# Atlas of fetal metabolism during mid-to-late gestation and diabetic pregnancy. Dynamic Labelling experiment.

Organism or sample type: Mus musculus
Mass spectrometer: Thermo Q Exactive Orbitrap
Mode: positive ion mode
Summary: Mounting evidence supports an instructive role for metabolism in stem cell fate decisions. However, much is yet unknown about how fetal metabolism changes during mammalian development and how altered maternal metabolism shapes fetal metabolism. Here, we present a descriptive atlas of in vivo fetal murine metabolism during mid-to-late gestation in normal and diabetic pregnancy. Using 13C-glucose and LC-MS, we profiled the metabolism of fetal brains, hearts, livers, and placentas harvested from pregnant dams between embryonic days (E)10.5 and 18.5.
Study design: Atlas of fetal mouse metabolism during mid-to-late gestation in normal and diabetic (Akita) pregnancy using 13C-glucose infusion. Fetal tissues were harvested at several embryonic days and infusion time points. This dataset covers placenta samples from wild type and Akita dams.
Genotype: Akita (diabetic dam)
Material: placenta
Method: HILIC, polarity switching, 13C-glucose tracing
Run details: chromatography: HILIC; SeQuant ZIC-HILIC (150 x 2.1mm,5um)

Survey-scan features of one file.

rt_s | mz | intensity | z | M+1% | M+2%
424 | 446.1573 | 5.4e4 | - | - | -
424 | 283.1088 | 5.4e4 | - | - | -
424 | 515.2108 | 5.2e4 | - | - | -
424 | 90.0916 | 4.6e4 | - | - | -
424 | 245.9531 | 4.2e4 | - | - | -
424 | 98.9832 | 3.6e4 | - | - | -
424 | 98.9818 | 1.7e4 | - | - | -
427 | 361.0858 | 6.3e4 | - | - | -
427 | 336.0858 | 5.1e4 | - | - | -
427 | 71.0726 | 3.1e4 | - | - | -
430 | 231.0928 | 8.0e4 | - | - | -
430 | 72.0556 | 7.7e4 | - | - | -
430 | 290.0326 | 5.8e4 | - | - | -
430 | 306.0061 | 4.8e4 | - | - | -
430 | 627.1716 | 2.5e4 | - | - | -
430 | 120.1019 | 2.3e4 | - | - | -
434 | 471.1018 | 5.4e4 | - | - | -
434 | 130.1589 | 3.5e4 | - | - | -
434 | 491.1781 | 2.9e4 | - | - | -
437 | 330.1379 | 7.1e4 | - | - | -
437 | 335.0935 | 4.4e4 | - | - | -
437 | 441.1820 | 4.4e4 | - | - | -
437 | 177.1230 | 3.9e4 | - | - | -
437 | 463.1636 | 3.9e4 | - | - | -
437 | 346.0453 | 2.4e4 | - | - | -
440 | 189.1228 | 7.5e4 | - | - | -
440 | 173.0916 | 7.4e4 | - | - | -
440 | 217.1290 | 7.3e4 | - | - | -
440 | 74.0241 | 6.8e4 | - | - | -
440 | 193.9822 | 6.5e4 | - | - | -
440 | 295.1012 | 4.6e4 | - | - | -
440 | 245.1124 | 4.5e4 | - | - | -
440 | 252.0632 | 3.5e4 | - | - | -
440 | 451.1156 | 3.3e4 | - | - | -
443 | 176.0548 | 7.0e4 | - | - | -
443 | 192.0240 | 5.0e4 | - | - | -
443 | 158.0445 | 4.8e4 | - | - | -
443 | 98.9843 | 4.5e4 | - | - | -
443 | 184.0580 | 4.1e4 | - | - | -
443 | 242.0894 | 3.5e4 | - | - | -
443 | 227.1132 | 1.9e4 | - | - | -
443 | 149.0576 | 1.3e4 | - | - | -
443 | 96.0891 | 1.1e4 | - | - | -
443 | 84.0812 | 6.5e3 | - | - | -
446 | 198.0520 | 6.6e4 | - | - | -
446 | 162.9554 | 6.4e4 | - | - | -
446 | 86.0968 | 5.6e4 | - | - | -
446 | 254.0181 | 5.6e4 | - | - | -
446 | 483.1091 | 4.9e4 | - | - | -
446 | 160.9667 | 3.7e4 | - | - | -
446 | 412.1114 | 3.5e4 | - | - | -
446 | 300.0054 | 3.3e4 | - | - | -
446 | 260.0262 | 3.0e4 | - | - | -
446 | 246.1803 | 2.9e4 | - | - | -
446 | 425.0426 | 2.7e4 | - | - | -
446 | 275.9999 | 2.5e4 | - | - | -
446 | 198.1233 | 1.9e4 | - | - | -
446 | 285.1182 | 1.7e4 | - | - | -
446 | 263.0534 | 1.4e4 | - | - | -
446 | 271.1025 | 1.3e4 | - | - | -
446 | 166.0626 | 8.5e3 | - | - | -
446 | 146.0809 | 7.3e3 | - | - | -
449 | 461.1369 | 6.9e4 | 1 | 17 | 16
449 | 297.0336 | 4.9e4 | - | - | -
449 | 212.0836 | 3.6e4 | - | - | -
449 | 195.0021 | 2.3e4 | - | - | -
449 | 184.0995 | 2.2e4 | - | - | -
449 | 147.0891 | 2.2e4 | - | - | -
449 | 184.0555 | 2.1e4 | - | - | -
449 | 421.1100 | 2.0e4 | - | - | -
449 | 384.1132 | 1.8e4 | - | - | -
449 | 319.0153 | 1.5e4 | - | - | -
449 | 113.1091 | 1.4e4 | - | - | -
449 | 334.9891 | 1.3e4 | - | - | -
449 | 284.0026 | 1.2e4 | - | - | -
449 | 253.0510 | 1.2e4 | - | - | -
449 | 259.9841 | 1.0e4 | - | - | -
449 | 162.8989 | 9.8e3 | - | - | -
449 | 102.1279 | 6.3e3 | - | - | -
452 | 433.1152 | 7.2e4 | - | - | -
452 | 144.9818 | 5.1e4 | - | - | -
452 | 100.0218 | 3.7e4 | - | - | -
452 | 244.0102 | 3.2e4 | - | - | -
452 | 178.1223 | 2.6e4 | - | - | -
452 | 790.8770 | 1.6e4 | - | - | -
452 | 186.1231 | 1.6e4 | - | - | -
452 | 427.1042 | 1.5e4 | - | - | -
452 | 340.0274 | 1.5e4 | - | - | -
452 | 264.0466 | 1.2e4 | - | - | -
452 | 856.5343 | 1.1e4 | - | - | -
452 | 235.9945 | 8.6e3 | - | - | -
452 | 80.9731 | 7.6e3 | - | - | -
455 | 389.1195 | 7.0e4 | - | - | -
455 | 374.0944 | 6.9e4 | - | - | -
455 | 228.0364 | 6.8e4 | - | - | -
455 | 146.9816 | 6.0e4 | - | - | -
455 | 86.0968 | 5.5e4 | - | - | -
455 | 106.0864 | 4.4e4 | - | - | -
455 | 361.0730 | 4.4e4 | - | - | -
455 | 335.0623 | 3.3e4 | - | - | -
